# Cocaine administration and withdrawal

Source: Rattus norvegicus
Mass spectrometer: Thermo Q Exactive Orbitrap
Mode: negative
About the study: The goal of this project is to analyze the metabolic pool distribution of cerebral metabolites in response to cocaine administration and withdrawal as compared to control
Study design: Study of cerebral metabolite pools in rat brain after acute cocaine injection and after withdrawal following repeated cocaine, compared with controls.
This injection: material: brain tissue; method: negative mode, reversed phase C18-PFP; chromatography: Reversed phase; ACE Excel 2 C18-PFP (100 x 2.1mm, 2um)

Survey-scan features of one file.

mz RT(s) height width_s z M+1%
864.0 151 7.0e3 3 - -
965.1 151 6.9e3 2 1 64
976.9 151 6.3e3 2 1 60
987.0 151 6.0e3 3 - -
833.6 152 2.0e4 2 1 52
975.3 152 1.4e4 3 1 40
844.4 152 8.6e3 2 1 77
548.2 152 8.4e3 3 - -
221.0 152 4.9e4 2 1 10
144.1 152 2.1e4 2 - -
214.1 152 1.4e4 2 - -
824.3 152 7.5e3 4 - -
661.5 153 1.2e4 2 - -
549.3 153 7.1e3 3 - -
877.1 153 6.1e3 4 - -
915.3 153 1.4e4 2 - -
462.2 153 7.1e3 2 - -
576.2 154 1.7e4 4 1 35
751.6 154 1.5e4 3 1 23
389.2 154 1.3e4 2 - -
500.6 154 6.4e3 2 - -
309.1 154 5.1e4 2 1 22
989.8 154 3.1e4 2 1 35
215.2 154 1.7e4 2 - -
115.1 154 8.7e3 8 - -
441.0 154 6.1e3 5 1 47
265.2 155 1.5e4 2 1 20
729.0 155 1.5e4 2 - -
373.2 155 1.0e4 2 - -
259.1 155 9.7e3 2 - -
173.1 155 7.1e3 2 - -
485.2 155 7.1e3 2 - -
453.5 155 1.4e4 4 - -
512.0 155 9.3e3 3 - -
206.5 155 8.6e3 3 - -
427.3 155 8.6e3 4 - -
486.2 155 8.0e3 2 - -
932.1 155 6.1e3 2 - -
850.4 155 6.0e3 5 - -
436.2 156 2.1e4 4 1 30
851.2 156 1.9e4 3 1 60
728.2 156 1.2e4 2 - -
839.4 156 8.6e3 3 - -
873.2 156 7.5e3 3 - -
828.2 156 6.1e3 7 - -
829.0 156 3.1e4 3 1 50
840.2 156 1.4e4 2 1 38
271.2 157 1.6e4 2 1 17
454.0 157 1.2e4 5 1 40
987.7 157 6.3e3 5 1 60
225.2 157 5.1e4 22 - -
869.5 157 1.1e4 4 - -
500.4 157 9.1e3 4 - -
974.2 157 7.5e3 3 - -
880.2 157 6.3e3 4 - -
288.2 157 1.7e4 2 - -
762.1 157 8.4e3 3 1 51
751.1 158 4.5e4 3 1 21
755.0 158 4.2e4 2 1 34
424.1 158 2.0e4 10 1 33
194.1 158 1.9e4 2 - -
915.7 158 1.8e4 4 - -
610.1 158 1.2e4 2 1 29
804.0 158 1.1e4 2 1 48
766.2 158 9.5e3 1 1 68
774.6 158 8.2e3 3 1 66
411.1 158 7.8e3 2 1 36
944.9 158 7.5e3 5 1 56
837.1 158 6.7e3 3 - -
123.0 158 6.4e3 2 - -
813.9 158 6.4e3 3 - -
796.8 158 6.2e3 4 - -
423.1 159 1.6e4 9 - -
553.4 159 8.2e3 2 1 25
887.2 159 2.6e4 3 1 23
886.7 160 5.0e4 2 - -
897.5 160 1.1e4 2 1 75
793.3 160 6.6e3 7 - -
570.6 160 1.1e4 3 - -
821.4 161 9.8e3 4 - -
680.7 161 6.0e3 4 - -
562.2 161 2.3e4 2 1 26
236.1 161 1.8e4 2 - -
923.2 161 1.3e4 2 1 34
271.1 161 1.3e4 2 - -
922.3 161 8.6e3 5 - -
943.3 161 6.9e3 2 - -
875.2 162 2.8e4 2 1 36
891.2 162 6.4e3 3 1 45
571.3 162 1.7e4 2 1 38
471.3 162 1.4e4 2 1 33
373.2 162 1.2e4 2 1 25
916.4 162 1.1e4 4 - -
842.8 162 9.6e3 3 - -
762.3 162 9.1e3 2 - -
522.2 162 8.5e3 2 1 34
222.7 163 1.4e4 1 - -
93.0 163 8.9e3 165 - -
814.2 163 2.3e4 1 - -
199.4 163 1.5e4 4 - -
828.9 164 3.0e4 2 1 50
837.2 164 2.5e4 3 1 68
587.8 164 2.4e4 2 1 43
436.1 164 1.8e4 2 - -
355.2 164 1.4e4 2 1 30
828.3 164 1.4e4 2 - -
439.9 164 7.4e3 3 - -
338.2 164 6.2e3 4 - -
304.2 164 8.5e3 2 - -
851.2 164 8.2e3 2 1 76
286.2 164 7.2e3 2 - -
438.2 164 6.1e3 5 - -
378.2 165 2.0e4 2 1 29
242.2 165 1.8e4 3 1 16
520.3 165 7.8e3 2 1 43
793.0 165 7.4e3 3 - -
467.3 165 7.4e3 3 1 33
674.1 165 6.4e3 5 - -
793.7 165 6.2e3 5 - -
380.2 165 1.3e4 2 - -
864.4 165 7.0e3 3 - -
655.5 165 6.5e3 2 - -
848.4 165 6.4e3 4 - -
823.2 166 4.9e4 2 1 56
800.2 166 2.3e4 4 - -
359.2 166 1.7e4 2 - -
423.2 166 1.7e4 3 - -
845.2 166 1.5e4 5 1 68
230.2 166 1.5e4 2 1 19
631.2 166 1.3e4 4 1 55
781.0 166 1.2e4 2 - -
207.1 166 1.2e4 5 1 24
498.0 166 1.0e4 5 1 36
760.0 166 9.9e3 2 1 49
712.2 166 8.4e3 2 - -
192.1 166 7.3e3 5 - -
923.2 166 6.5e3 5 - -
425.2 166 1.0e4 2 1 29
462.2 166 6.8e3 4 - -
377.2 167 1.0e4 3 - -
782.2 167 9.6e3 2 1 47
862.2 167 8.3e3 4 - -
969.6 167 7.2e3 4 - -
945.2 167 6.3e3 3 - -
305.1 168 1.0e4 2 1 24
370.2 168 6.2e3 2 - -
838.8 168 6.1e3 3 - -
410.3 168 3.0e4 2 1 28
736.2 168 1.0e4 4 - -
413.4 168 8.8e3 2 - -
931.4 168 8.3e3 3 - -
265.1 168 1.8e4 2 - -
862.7 168 9.4e3 1 - -
379.2 169 1.2e4 2 - -
263.1 169 1.1e4 5 - -
807.6 169 8.7e3 4 1 50
359.2 169 2.9e4 2 - -
749.9 169 2.3e4 2 1 44
996.7 169 1.9e4 3 1 36
522.2 169 1.1e4 6 - -
381.2 169 6.8e3 2 - -
761.2 169 6.8e3 3 - -
492.5 170 2.1e4 2 - -
574.2 170 1.9e4 2 1 38
746.0 170 1.2e4 3 - -
515.3 170 8.4e3 2 - -
229.2 170 7.2e3 3 - -
762.0 170 6.7e3 6 1 57
802.8 170 6.2e3 4 - -
953.2 170 1.5e4 1 1 29
887.5 170 9.2e3 4 - -
607.6 170 6.6e3 2 - -
939.4 171 1.8e4 3 - -
206.0 171 3.4e4 2 1 18
511.2 171 8.1e3 3 - -
699.0 172 1.7e4 2 1 36
543.4 172 1.7e4 3 - -
350.1 172 1.3e4 2 - -
465.1 172 1.1e4 3 - -
897.7 172 1.1e4 2 - -
864.2 172 6.7e3 3 - -
256.1 172 6.4e3 6 - -
340.2 172 2.1e4 2 1 22
441.2 172 1.8e4 2 1 47
786.0 172 1.5e4 3 1 70
388.1 172 1.4e4 2 - -
548.8 172 1.3e4 3 - -
238.1 172 1.2e4 2 1 24
389.2 172 1.1e4 2 1 25
267.2 172 8.1e3 2 - -
986.4 172 7.4e3 3 - -
858.5 172 6.9e3 5 - -
440.0 172 6.5e3 4 - -
748.9 172 6.4e3 3 - -
264.2 172 6.3e3 5 - -
662.0 172 6.1e3 6 - -
433.2 172 6.1e3 2 - -
300.2 172 6.0e3 3 - -
838.2 172 6.0e3 5 - -
336.1 173 4.1e4 2 1 18
330.1 173 1.9e4 2 - -
497.2 173 1.4e4 2 - -
845.1 173 1.4e4 3 - -
318.2 173 8.9e3 2 - -
636.2 173 7.9e3 3 - -
906.2 173 7.4e3 6 - -
978.2 173 7.3e3 2 - -
837.3 173 6.8e3 3 - -
990.7 173 6.7e3 2 - -
797.4 173 6.6e3 3 1 75
876.1 173 6.0e3 3 - -
356.2 173 6.0e3 3 - -
823.0 173 4.4e4 2 1 38
843.0 173 3.1e4 3 1 51
622.2 173 2.9e4 3 - -
841.0 173 2.5e4 2 1 81
623.1 173 2.4e4 2 1 56
641.9 173 2.0e4 3 1 56
640.9 173 1.4e4 2 - -
893.2 173 1.3e4 3 - -
885.8 173 1.2e4 3 - -
862.8 173 1.2e4 2 - -
430.2 173 1.1e4 3 1 28
878.9 173 1.0e4 2 1 62
638.2 173 9.9e3 3 - -
856.0 173 9.7e3 2 1 71
851.7 173 9.3e3 2 - -
625.2 173 8.9e3 3 1 52
958.7 173 8.1e3 5 - -
344.2 173 8.0e3 2 - -
694.3 173 7.8e3 3 1 51
956.3 173 7.8e3 4 - -
332.1 173 7.6e3 3 - -
877.8 173 7.2e3 5 - -
892.1 173 7.0e3 4 - -
693.1 173 6.8e3 2 - -
907.9 173 6.6e3 2 - -
386.2 173 6.5e3 3 - -
941.9 173 6.2e3 2 - -
859.0 173 2.8e4 3 1 44
428.3 173 2.6e4 3 - -
839.0 173 2.3e4 2 - -
840.1 173 2.2e4 2 - -
894.2 173 2.2e4 4 - -
691.8 173 2.0e4 2 - -
328.2 173 1.8e4 2 - -
825.0 173 1.5e4 2 1 73
423.2 173 1.4e4 4 1 45
429.3 173 1.4e4 2 - -
354.2 173 1.2e4 4 - -
873.9 173 1.1e4 1 - -
715.4 173 1.1e4 3 - -
871.9 173 9.6e3 2 - -
863.1 173 9.2e3 5 - -
658.1 173 8.9e3 2 1 62
644.0 173 8.4e3 2 1 55
960.0 173 8.3e3 4 - -
555.1 173 8.2e3 2 - -
320.1 173 8.1e3 2 - -
329.3 173 7.8e3 2 - -
518.1 173 7.8e3 4 - -
355.3 173 7.6e3 2 - -
562.4 173 7.4e3 2 - -
662.8 173 7.2e3 6 - -
850.1 173 7.0e3 6 1 67
983.0 173 6.9e3 2 - -
915.1 173 6.8e3 3 - -
881.9 173 6.8e3 2 - -
455.3 173 6.5e3 3 - -
816.4 173 6.2e3 2 - -
474.2 174 3.3e4 3 1 43
439.2 174 2.5e4 2 - -
640.0 174 1.7e4 3 - -
894.9 174 1.6e4 2 1 82
302.2 174 1.5e4 2 - -
558.6 174 1.4e4 4 - -
437.0 174 1.3e4 3 - -
578.0 174 1.3e4 1 1 59
660.1 174 1.0e4 2 - -
258.2 174 9.5e3 2 - -
996.0 174 9.0e3 4 - -
981.7 174 8.4e3 4 - -
540.3 174 8.2e3 6 - -
833.4 174 8.1e3 4 - -
637.1 174 8.0e3 3 - -
929.8 174 7.9e3 2 - -
910.6 174 7.8e3 3 - -
705.2 174 7.6e3 2 - -
457.2 174 7.6e3 4 - -
858.0 174 7.3e3 2 - -
590.3 174 7.2e3 2 1 52
955.8 174 7.2e3 3 - -
479.3 174 6.8e3 3 - -
595.9 174 6.8e3 2 1 39
905.2 174 6.5e3 5 - -
741.6 174 6.4e3 3 - -
952.8 174 6.3e3 3 - -
991.3 174 3.9e4 4 - -
581.1 174 2.7e4 2 - -
738.1 174 2.0e4 2 - -
804.1 174 1.5e4 3 1 38
319.1 174 1.5e4 3 - -
438.2 174 1.4e4 2 - -
957.0 174 1.3e4 3 - -
446.1 174 1.1e4 3 - -
834.0 174 1.0e4 2 - -
240.2 174 8.4e3 4 - -
882.6 174 8.3e3 2 - -
585.2 174 7.6e3 4 1 49
540.1 174 7.5e3 3 - -
802.0 174 7.0e3 3 - -
914.1 174 6.7e3 4 - -
303.3 174 6.2e3 2 - -
286.3 174 6.2e3 3 - -
444.0 175 2.8e4 2 - -
270.1 175 2.5e4 5 - -
583.2 175 1.5e4 3 - -
560.4 175 1.2e4 3 - -
582.5 175 1.2e4 4 - -
383.2 175 1.1e4 3 - -
785.0 175 9.7e3 3 - -
445.8 175 9.6e3 3 - -
932.4 175 9.4e3 2 1 56
679.9 175 8.6e3 3 - -
602.8 175 8.5e3 2 - -
963.9 175 8.3e3 2 1 73
966.0 175 8.1e3 2 1 59
866.0 175 7.0e3 3 - -
761.2 175 6.7e3 5 - -
635.0 175 6.1e3 4 - -
371.1 175 5.1e4 3 1 23
608.0 175 4.6e4 2 1 26
900.0 175 3.7e4 2 1 38
783.3 175 2.7e4 2 - -
923.1 175 2.0e4 3 1 22
922.3 175 1.5e4 2 - -
272.1 175 1.1e4 3 - -
782.7 175 1.1e4 2 - -
458.1 175 8.3e3 5 - -
909.1 175 7.0e3 4 - -
491.0 176 3.0e4 2 1 24
849.2 176 2.6e4 4 - -
731.8 176 2.0e4 3 1 51
605.3 176 1.6e4 2 - -
660.9 176 1.3e4 4 - -
734.0 176 8.8e3 5 - -
628.2 176 7.7e3 4 - -
919.9 176 7.5e3 6 1 84
743.1 176 5.0e4 4 1 37
745.1 176 4.0e4 4 1 43
992.1 176 1.6e4 7 - -
293.3 176 1.2e4 2 1 26
981.8 176 1.0e4 3 - -
630.1 176 7.3e3 2 - -
719.0 176 6.5e3 3 - -
764.4 176 2.5e4 2 - -
747.2 176 1.9e4 4 - -
808.8 176 6.6e3 3 1 46
364.2 176 6.2e3 4 - -
786.0 177 1.2e4 3 - -
764.9 177 1.2e4 4 - -
384.0 177 1.0e4 5 - -
835.0 177 9.0e3 3 - -
381.9 177 2.2e4 4 - -
601.9 177 1.1e4 2 - -
603.9 177 7.4e3 2 - -
958.2 178 7.7e3 5 1 52
777.2 179 1.7e4 3 1 39
667.0 179 1.6e4 2 1 30
758.1 179 1.3e4 2 1 73
738.0 179 2.8e4 2 - -
642.4 179 1.4e4 2 1 32
760.2 179 7.8e3 3 - -
789.0 179 6.5e3 8 - -
704.7 180 4.9e4 2 - -
375.2 180 4.4e4 2 1 40
705.4 180 4.2e4 2 - -
827.8 180 4.1e4 3 - -
773.1 180 3.5e4 2 1 55
287.2 180 1.7e4 2 - -
241.1 180 1.3e4 5 - -
271.1 180 1.1e4 2 - -
242.2 180 8.9e3 2 - -
903.7 180 8.8e3 4 1 77
557.0 180 8.4e3 4 - -
574.2 180 6.3e3 4 1 42
770.5 180 3.2e4 2 1 35
528.3 180 2.0e4 2 1 35
377.2 180 2.0e4 2 1 23
397.1 180 1.7e4 3 - -
893.3 180 1.4e4 2 1 46
706.1 180 1.1e4 3 - -
338.3 180 9.1e3 2 - -
836.1 180 7.4e3 2 - -
871.0 180 6.8e3 4 - -
892.5 180 6.6e3 4 - -
350.1 181 4.1e4 2 1 20
726.0 181 2.7e4 2 1 49
794.9 181 8.0e3 3 - -
399.2 181 6.5e3 5 - -
